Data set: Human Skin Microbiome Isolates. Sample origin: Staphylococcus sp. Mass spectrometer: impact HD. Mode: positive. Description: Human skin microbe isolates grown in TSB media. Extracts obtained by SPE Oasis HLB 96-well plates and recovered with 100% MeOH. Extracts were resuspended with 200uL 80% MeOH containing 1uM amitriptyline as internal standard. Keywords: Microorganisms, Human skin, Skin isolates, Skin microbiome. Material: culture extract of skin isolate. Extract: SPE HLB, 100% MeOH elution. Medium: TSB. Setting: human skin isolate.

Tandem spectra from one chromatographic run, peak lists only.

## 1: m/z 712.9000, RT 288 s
- 231.061|100
- 86.061|46
- 417.136|46
- 201.102|41
- 302.104|40
- 286.126|34
- 229.100|30
- 129.073|26
- 399.124|24
- 258.091|20
- 284.146|18
- 247.059|18
- 176.015|18
- 187.122|18
- 203.063|17
- 274.107|15
- 300.142|13
- 226.101|12

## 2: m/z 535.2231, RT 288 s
- 461.184|100
- 533.377|38
- 462.186|38
- 405.156|34
- 479.194|33
- 443.172|30
- 263.125|21
- 406.158|18
- 423.162|15
- 70.027|13
- 480.200|13
- 130.972|11
- 532.370|11
- 385.151|11
- 387.143|10
- 367.140|10
- 148.986|9
- 226.138|9

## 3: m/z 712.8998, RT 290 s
- 231.061|100
- 302.104|53
- 417.136|48
- 86.061|39
- 201.103|37
- 129.073|34
- 229.100|32
- 286.126|25
- 199.160|20
- 284.148|20
- 176.013|19
- 247.060|19
- 258.094|19
- 399.123|18
- 300.145|17
- 232.065|15
- 173.104|14
- 530.226|13

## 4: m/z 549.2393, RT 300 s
- 475.198|100
- 476.203|30
- 493.210|30
- 547.358|20
- 437.181|20
- 457.186|19
- 419.172|13
- 229.137|11
- 477.202|10
- 211.125|10
- 547.215|7
- 494.213|7
- 365.138|6
- 183.124|5
- 438.189|5
- 148.984|5
- 420.177|4
- 70.027|4

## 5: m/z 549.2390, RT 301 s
- 475.200|100
- 547.360|36
- 493.209|24
- 419.173|24
- 457.188|22
- 476.200|17
- 437.182|14
- 547.211|14
- 229.134|10
- 420.176|8
- 211.124|8
- 458.189|8
- 477.197|7
- 494.210|7
- 401.159|5
- 148.987|5
- 326.200|5
- 86.062|5

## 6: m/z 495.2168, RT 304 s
- 495.215|100
- 105.001|46
- 439.146|12
- 211.058|11
- 475.202|8
- 106.003|4
- 440.153|4
- 419.173|4
- 437.178|4
- 478.210|4
- 493.279|3
- 373.163|3
- 230.142|3
- 189.062|3
- 154.991|3
- 374.181|3
- 195.063|3
- 476.199|2

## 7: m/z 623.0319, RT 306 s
- 540.004|100
- 623.032|79
- 477.985|39
- 558.016|35
- 393.963|25
- 475.990|24
- 455.982|20
- 413.970|17
- 415.965|14
- 331.942|14
- 351.950|9
- 541.006|9
- 289.930|8
- 457.979|7
- 353.944|6
- 290.913|5
- 291.924|5
- 395.957|5

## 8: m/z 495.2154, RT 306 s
- 495.216|100
- 105.001|43
- 211.062|11
- 106.005|9
- 439.147|9
- 478.213|8
- 475.204|7
- 154.991|6
- 130.972|6
- 195.065|5
- 440.151|5
- 166.997|5
- 77.002|5
- 171.055|5
- 419.164|4
- 272.113|4
- 374.200|4
- 345.184|4

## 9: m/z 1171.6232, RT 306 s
- 370.165|100
- 668.378|64
- 223.089|45
- 129.072|45
- 669.382|35
- 781.463|32
- 483.259|27
- 1167.884|27
- 1171.625|26
- 967.558|26
- 968.572|25
- 166.060|25
- 120.051|24
- 611.354|24
- 371.173|21
- 670.386|20
- 782.459|20
- 357.154|17

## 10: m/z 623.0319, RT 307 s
- 540.003|100
- 623.031|77
- 477.985|38
- 558.014|32
- 393.962|25
- 475.989|21
- 455.982|20
- 413.970|16
- 415.965|14
- 331.943|12
- 351.951|10
- 541.006|9
- 289.930|6
- 457.980|6
- 353.946|5
- 373.956|5
- 269.922|5
- 125.962|4

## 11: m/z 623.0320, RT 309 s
- 540.004|100
- 623.032|79
- 477.985|36
- 558.015|35
- 475.990|24
- 393.963|24
- 455.982|22
- 413.970|16
- 415.966|14
- 331.943|12
- 541.007|9
- 351.950|9
- 289.930|8
- 457.978|6
- 269.922|5
- 395.958|5
- 329.947|5
- 353.945|5

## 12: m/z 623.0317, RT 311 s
- 540.004|100
- 623.031|81
- 477.985|40
- 558.015|32
- 455.982|24
- 475.989|23
- 393.962|21
- 413.970|15
- 415.965|14
- 331.943|14
- 351.950|9
- 541.005|9
- 289.930|8
- 457.977|6
- 373.957|5
- 291.925|4
- 269.923|4
- 329.947|4

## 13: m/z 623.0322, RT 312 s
- 540.004|100
- 623.031|78
- 477.985|41
- 558.015|33
- 475.989|23
- 393.963|23
- 455.982|22
- 413.970|14
- 415.965|14
- 331.944|13
- 541.008|10
- 351.951|9
- 289.930|8
- 457.977|7
- 269.922|6
- 291.925|5
- 395.959|5
- 290.914|5

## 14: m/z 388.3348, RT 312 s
- 283.249|100
- 132.073|67
- 284.252|24
- 388.332|14
- 114.061|13
- 133.078|7
- 150.086|6
- 88.039|3

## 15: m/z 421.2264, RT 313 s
- 130.973|100
- 419.176|85
- 421.224|59
- 148.987|42
- 211.126|22
- 166.998|20
- 129.071|16
- 112.959|16
- 98.942|15
- 120.051|13
- 418.361|13
- 146.956|12
- 289.932|12
- 413.962|11

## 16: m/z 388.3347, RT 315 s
- 283.249|100
- 132.073|60
- 284.253|37
- 133.077|13
- 114.060|12
- 150.089|11
- 130.973|9
- 388.336|8
- 88.039|6
- 227.022|5
- 70.027|5
- 148.986|5

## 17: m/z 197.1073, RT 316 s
- 154.048|100
- 70.027|67
- 197.108|64
- 98.026|63
- 124.082|53
- 169.109|43
- 153.040|20
- 141.111|14
- 155.052|11
- 100.044|9
- 72.043|8
- 122.054|7
- 127.058|7
- 152.081|7
- 137.044|6
- 136.074|6
- 83.014|6
- 126.051|6

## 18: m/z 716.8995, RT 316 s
- 231.062|100
- 201.103|61
- 86.061|45
- 302.104|40
- 286.125|39
- 417.138|36
- 247.057|34
- 129.073|34
- 229.099|32
- 176.015|30
- 258.093|25
- 187.123|23
- 300.145|19
- 189.065|19
- 318.101|17
- 232.062|17
- 284.149|17
- 274.107|16

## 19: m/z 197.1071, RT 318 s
- 154.048|100
- 98.026|49
- 124.082|45
- 197.107|37
- 70.027|37
- 169.108|28
- 72.042|24
- 153.039|14
- 195.091|12
- 100.042|7
- 126.050|7
- 137.044|6
- 98.944|5
- 180.080|5
- 155.051|5
- 170.081|5

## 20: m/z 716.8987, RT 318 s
- 231.062|100
- 201.104|81
- 86.061|65
- 247.059|62
- 417.135|54
- 302.104|51
- 176.014|42
- 129.074|39
- 284.147|38
- 286.125|38
- 229.100|37
- 258.093|36
- 199.161|34
- 399.123|27
- 187.122|24
- 433.136|22
- 159.066|22
- 342.192|20

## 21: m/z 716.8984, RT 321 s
- 231.062|100
- 201.102|53
- 247.057|45
- 302.104|41
- 86.061|40
- 129.074|38
- 176.014|33
- 229.099|32
- 417.138|30
- 258.092|26
- 286.125|24
- 232.065|24
- 300.143|17
- 399.127|17
- 233.060|17
- 433.133|17
- 418.145|16
- 284.147|15

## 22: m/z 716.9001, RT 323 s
- 231.062|100
- 201.102|73
- 247.057|52
- 229.099|47
- 302.105|47
- 176.015|46
- 86.061|44
- 417.140|40
- 286.126|40
- 129.074|34
- 199.159|30
- 258.092|29
- 433.132|26
- 284.146|24
- 232.066|23
- 418.142|23
- 159.066|20
- 187.120|20

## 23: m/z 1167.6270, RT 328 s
- 370.167|100
- 668.376|59
- 223.089|33
- 781.472|30
- 967.558|25
- 371.172|24
- 120.050|22
- 166.061|19
- 483.250|16
- 669.383|16
- 1167.622|14
- 880.540|14
- 611.356|12
- 782.460|11
- 129.072|9
- 968.578|9
- 1123.661|9
- 881.534|9

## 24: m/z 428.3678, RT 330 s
- 309.265|100
- 310.269|30
- 428.369|5
- 148.987|4
- 95.051|3
- 84.046|3
- 129.076|3
- 299.247|3

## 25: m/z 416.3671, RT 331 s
- 297.265|100
- 283.247|28
- 298.270|27
- 416.367|8
- 284.251|5
- 299.275|4

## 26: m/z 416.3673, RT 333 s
- 297.267|100
- 283.249|83
- 298.268|28
- 284.252|21
- 416.368|11

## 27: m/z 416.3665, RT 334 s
- 283.250|100
- 297.267|82
- 298.271|20
- 284.253|16
- 416.367|9
- 299.278|4

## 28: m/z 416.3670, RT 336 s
- 283.249|100
- 284.253|29
- 297.268|23
- 416.369|5
- 298.270|4

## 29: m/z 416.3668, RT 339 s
- 311.282|100
- 132.073|66
- 312.284|26
- 416.365|20
- 283.250|11
- 133.077|7
- 114.059|7
- 297.266|6
- 150.087|6
- 251.029|6
- 88.040|3
- 313.290|3

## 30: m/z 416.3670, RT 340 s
- 311.282|100
- 132.073|91
- 312.285|30
- 416.365|25
- 251.031|19
- 307.097|9
- 283.250|8
- 114.061|8
- 133.077|7
- 150.085|6
- 119.056|5
- 70.026|4
- 313.291|3

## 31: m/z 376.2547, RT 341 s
- 145.074|100
- 119.055|71
- 159.091|51
- 117.039|27
- 131.056|16
- 86.025|14
- 185.109|11
- 376.255|10
- 146.077|9
- 160.095|7
- 120.058|6
- 157.075|6
- 118.043|5
- 129.041|5
- 98.026|4
- 143.058|4
- 95.051|4
- 148.986|3

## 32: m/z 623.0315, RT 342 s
- 540.003|100
- 623.031|83
- 477.985|38
- 558.016|38
- 475.990|25
- 393.963|25
- 455.983|20
- 413.970|15
- 415.967|13
- 331.944|12
- 541.007|11
- 620.442|10
- 351.950|9
- 619.440|7
- 457.979|6
- 289.930|5
- 395.959|5
- 333.939|5

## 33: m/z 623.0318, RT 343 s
- 540.004|100
- 623.031|84
- 477.985|41
- 558.015|33
- 393.964|22
- 455.982|22
- 475.990|22
- 413.969|16
- 415.966|12
- 331.943|12
- 351.950|9
- 541.006|9
- 289.930|8
- 620.443|7
- 457.978|6
- 619.438|6
- 395.959|5
- 287.934|5

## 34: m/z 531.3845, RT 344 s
- 531.383|100
- 311.281|17
- 363.162|4
- 312.290|3
- 307.099|3
- 251.032|1
- 356.312|1
- 529.338|1
- 86.062|1

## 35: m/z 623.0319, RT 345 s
- 540.003|100
- 623.032|78
- 477.986|36
- 558.015|36
- 393.963|23
- 475.988|20
- 455.982|18
- 413.970|14
- 415.966|13
- 331.943|12
- 541.007|8
- 351.950|7
- 457.977|6
- 620.443|5
- 289.929|5
- 329.948|5
- 290.913|5
- 287.934|5

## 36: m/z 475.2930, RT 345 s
- 251.031|100
- 307.097|91
- 363.163|52
- 308.102|19
- 364.164|17
- 252.034|15
- 147.087|3

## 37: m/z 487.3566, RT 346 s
- 487.357|100
- 485.107|16
- 211.058|2
- 166.958|2
- 305.144|1
- 70.025|1

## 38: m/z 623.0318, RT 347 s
- 540.003|100
- 623.032|83
- 477.985|38
- 558.015|33
- 393.962|23
- 475.990|20
- 455.983|17
- 415.966|15
- 413.971|15
- 331.943|12
- 351.951|9
- 541.007|9
- 289.929|6
- 457.978|6
- 353.945|5
- 373.955|5
- 395.957|5
- 290.914|5

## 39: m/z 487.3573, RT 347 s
- 487.356|100
- 485.109|12
- 307.096|2
- 93.036|1
- 229.141|1
- 211.055|1

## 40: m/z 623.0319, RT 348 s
- 540.004|100
- 623.032|84
- 477.986|39
- 558.015|32
- 393.963|22
- 455.982|21
- 475.990|21
- 413.969|16
- 415.967|13
- 331.943|12
- 541.006|8
- 351.951|8
- 289.930|7
- 457.979|6
- 125.962|5
- 373.956|5
- 353.947|5
- 311.935|5

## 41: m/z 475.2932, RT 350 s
- 251.030|100
- 307.097|74
- 363.162|50
- 364.167|15
- 308.100|15
- 252.034|13

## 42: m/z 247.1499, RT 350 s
- 124.058|100
- 120.050|34
- 148.060|26
- 154.048|23
- 107.030|15
- 98.026|13
- 165.089|12
- 70.027|6
- 189.119|6
- 172.091|5

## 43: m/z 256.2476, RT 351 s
- 256.247|100
- 102.059|16
- 88.040|12
- 130.095|5
- 116.077|4
- 95.051|3
- 114.064|2
- 97.066|2
- 144.111|2
- 91.019|2
- 97.030|2

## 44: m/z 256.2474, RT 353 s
- 256.247|100
- 102.060|10
- 144.112|5
- 148.987|4
- 158.126|4

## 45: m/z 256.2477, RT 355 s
- 256.247|100
- 102.058|13
- 116.075|7
- 130.095|4
- 158.127|3
- 88.041|3
- 172.152|2
- 85.064|2
- 130.969|2
- 169.105|2

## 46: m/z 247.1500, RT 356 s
- 124.057|100
- 120.051|34
- 148.060|32
- 154.047|20
- 165.089|15
- 98.026|12
- 153.043|7
- 70.027|6
- 107.028|5

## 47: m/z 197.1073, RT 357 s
- 154.049|100
- 98.026|33
- 124.082|33
- 70.026|33
- 197.108|32
- 169.110|16
- 153.041|15
- 141.111|14
- 72.042|14
- 127.055|6
- 126.053|5

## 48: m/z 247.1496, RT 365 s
- 124.057|100
- 120.050|25
- 148.060|18
- 98.026|13
- 154.047|13
- 165.088|10
- 83.027|6
- 70.025|5
- 107.028|5

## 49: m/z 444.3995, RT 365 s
- 311.283|100
- 312.283|29
- 444.400|14
- 325.296|7
- 299.247|5
- 95.052|3

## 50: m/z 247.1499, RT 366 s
- 124.057|100
- 120.050|30
- 154.047|21
- 148.060|21
- 165.090|11
- 125.062|8
- 217.112|7
- 98.027|7
- 70.025|5

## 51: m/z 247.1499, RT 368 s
- 124.057|100
- 120.051|30
- 148.059|20
- 154.047|18
- 107.028|9
- 153.041|6
- 165.089|5
- 83.023|4

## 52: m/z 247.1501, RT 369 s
- 124.058|100
- 120.051|26
- 148.060|23
- 154.049|16
- 103.021|9
- 165.088|9
- 70.028|7
- 98.027|7
- 107.029|7
- 91.021|6
- 172.088|6
- 125.062|5
- 189.088|5
- 93.036|4
- 83.028|4
- 126.049|4

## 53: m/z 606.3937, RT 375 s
- 606.395|100
- 603.438|9
- 604.309|6
- 604.455|6
- 603.309|6
- 133.058|4
- 144.050|4
- 309.264|4

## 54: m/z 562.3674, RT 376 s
- 562.366|100
- 559.130|23
- 560.131|16
- 559.515|7
- 559.418|5
- 560.532|4
- 133.057|4
- 144.050|3
- 559.347|2
- 166.071|2
- 89.025|2
- 177.089|2
- 263.122|2
- 353.257|2
- 560.418|2

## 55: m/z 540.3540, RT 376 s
- 540.353|100
- 311.281|5
- 284.283|4
- 497.278|4
- 282.262|4
- 256.245|4
- 283.252|4
- 133.057|3
- 281.277|3
- 211.119|2
- 89.024|2
- 284.993|2
- 224.048|2
- 538.515|2
- 166.060|2
- 377.215|2

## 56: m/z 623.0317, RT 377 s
- 540.004|100
- 623.031|77
- 477.985|44
- 558.015|32
- 475.989|25
- 393.963|23
- 455.982|21
- 413.969|15
- 331.942|14
- 415.966|14
- 351.950|10
- 289.929|10
- 541.007|9
- 457.978|8
- 269.921|5
- 395.958|5
- 287.935|5
- 353.947|5

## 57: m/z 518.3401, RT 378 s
- 518.340|100
- 515.399|8
- 516.397|6
- 516.327|4

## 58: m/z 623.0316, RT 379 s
- 540.004|100
- 623.032|76
- 477.984|39
- 558.014|29
- 393.963|26
- 475.989|22
- 455.982|20
- 413.970|17
- 415.966|15
- 331.943|13
- 541.006|10
- 351.952|10
- 457.976|8
- 289.928|7
- 290.914|6
- 333.939|5
- 353.946|5
- 287.933|5

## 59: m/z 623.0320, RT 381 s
- 540.004|100
- 623.031|76
- 477.985|40
- 558.016|34
- 475.990|25
- 393.963|25
- 455.981|24
- 331.942|15
- 413.971|15
- 415.965|14
- 351.951|9
- 541.006|9
- 289.930|7
- 457.978|6
- 395.958|5
- 478.984|5
- 291.926|5
- 125.962|5

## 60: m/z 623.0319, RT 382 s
- 540.003|100
- 623.032|80
- 477.985|38
- 558.015|31
- 393.962|26
- 475.989|24
- 455.983|20
- 413.970|15
- 415.966|14
- 331.942|14
- 351.950|9
- 541.007|9
- 289.929|8
- 457.979|7
- 373.956|6
- 287.934|5
- 290.913|5
- 125.962|5

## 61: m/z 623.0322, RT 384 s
- 540.004|100
- 623.032|82
- 477.986|39
- 558.015|33
- 393.963|25
- 475.989|23
- 455.982|20
- 413.969|15
- 331.943|14
- 415.965|12
- 541.006|9
- 351.951|8
- 289.930|7
- 457.976|7
- 290.914|6
- 353.948|6
- 373.957|5
- 125.962|4

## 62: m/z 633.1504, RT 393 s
- 633.150|100
- 357.059|15
- 223.045|13
- 301.045|11
- 286.994|10
- 225.037|9
- 299.049|8
- 361.019|7
- 285.996|7
- 356.059|7
- 284.993|7
- 355.064|7
- 224.046|6
- 300.050|6
- 358.057|4
- 360.019|4
- 283.037|4
- 227.020|3

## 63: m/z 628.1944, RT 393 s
- 355.060|100
- 223.045|47
- 299.049|42
- 284.995|39
- 356.060|36
- 225.025|29
- 359.020|27
- 357.058|24
- 300.049|15
- 281.036|14
- 371.092|13
- 224.047|11
- 266.984|10
- 360.019|9
- 285.999|9
- 167.031|9
- 73.009|8
- 429.081|8

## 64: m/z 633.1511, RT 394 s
- 633.149|100
- 357.059|21
- 355.061|16
- 356.061|15
- 300.049|11
- 301.049|11
- 299.050|10
- 223.046|9
- 284.996|9
- 225.045|8
- 361.017|8
- 286.993|6
- 285.995|6
- 358.057|5
- 373.091|5
- 224.047|4
- 359.024|3
- 342.002|3

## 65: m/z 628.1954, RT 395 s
- 355.060|100
- 223.044|50
- 299.050|45
- 356.061|43
- 284.996|41
- 359.020|33
- 225.026|29
- 281.038|23
- 357.057|21
- 371.091|13
- 300.048|12
- 285.997|11
- 360.018|10
- 625.034|10
- 266.983|10
- 73.009|9
- 301.045|9
- 429.080|8

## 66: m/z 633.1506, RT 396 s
- 633.149|100
- 357.058|37
- 301.045|21
- 355.059|17
- 284.997|14
- 356.062|13
- 225.040|12
- 223.046|11
- 358.059|10
- 361.017|9
- 299.046|9
- 286.994|8
- 226.026|7
- 300.045|7
- 373.092|6
- 224.044|6
- 283.041|5
- 360.017|5

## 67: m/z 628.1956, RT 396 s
- 355.061|100
- 223.045|61
- 299.048|57
- 284.995|53
- 356.061|52
- 225.025|44
- 359.019|28
- 300.050|25
- 285.998|23
- 357.059|19
- 224.045|15
- 266.985|15
- 281.040|15
- 149.018|13
- 625.033|12
- 371.092|12
- 360.020|12
- 341.007|11

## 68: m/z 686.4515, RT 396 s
- 686.452|100
- 133.058|4
- 177.089|3
- 188.081|3
- 144.051|3
- 89.024|2
- 587.495|2
- 166.068|2
- 210.100|1
- 421.230|1
- 683.973|1
- 333.173|1
- 565.529|1
- 463.245|1
- 211.124|1
- 377.210|1
- 684.494|1
- 311.279|1

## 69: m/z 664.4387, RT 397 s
- 664.437|100
- 283.249|8
- 311.284|7
- 144.049|3
- 89.024|3
- 565.516|3
- 133.058|2
- 166.065|2
- 177.090|2
- 221.117|1
- 377.209|1
- 495.266|1
- 333.174|1
- 312.287|1
- 336.246|1
- 463.245|1
- 378.215|1
- 134.060|1

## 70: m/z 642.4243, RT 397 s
- 642.424|100
- 283.249|6
- 133.058|5
- 144.050|4
- 255.214|3
- 89.024|2
- 640.588|2
- 177.088|2
- 421.234|2
- 311.284|2
- 166.066|1
- 221.116|1
- 377.205|1
- 117.060|1
- 210.094|1
- 284.256|1
- 178.093|1
- 463.245|1

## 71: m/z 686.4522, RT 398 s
- 686.449|100
- 133.060|9
- 144.049|7
- 166.067|4
- 89.025|4
- 587.500|4
- 684.455|4
- 565.515|4
- 311.280|3
- 588.506|2

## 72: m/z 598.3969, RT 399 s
- 598.397|100
- 177.089|4
- 133.056|2
- 89.025|2
- 596.598|2
- 144.051|1
- 188.080|1
- 166.065|1
- 310.301|1
- 210.096|1
- 85.065|1
- 299.242|1
- 377.204|1

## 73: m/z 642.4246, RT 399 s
- 642.424|100
- 283.249|11
- 640.589|5
- 311.280|4
- 133.058|4
- 144.049|3
- 255.215|3
- 89.024|3
- 377.202|3
- 166.066|3
- 221.121|3
- 177.088|1
- 188.085|1
- 640.456|1
- 333.164|1
- 211.121|1
- 284.260|1
- 569.311|1

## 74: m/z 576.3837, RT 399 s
- 576.383|100
- 133.057|3
- 177.089|3
- 144.049|2
- 333.177|2
- 89.024|1
- 166.065|1
- 188.081|1
- 569.314|1
- 421.233|1
- 265.148|1
- 573.407|1
- 131.043|1
- 102.033|1
- 377.209|1
- 289.146|1
- 423.364|1
- 529.379|1
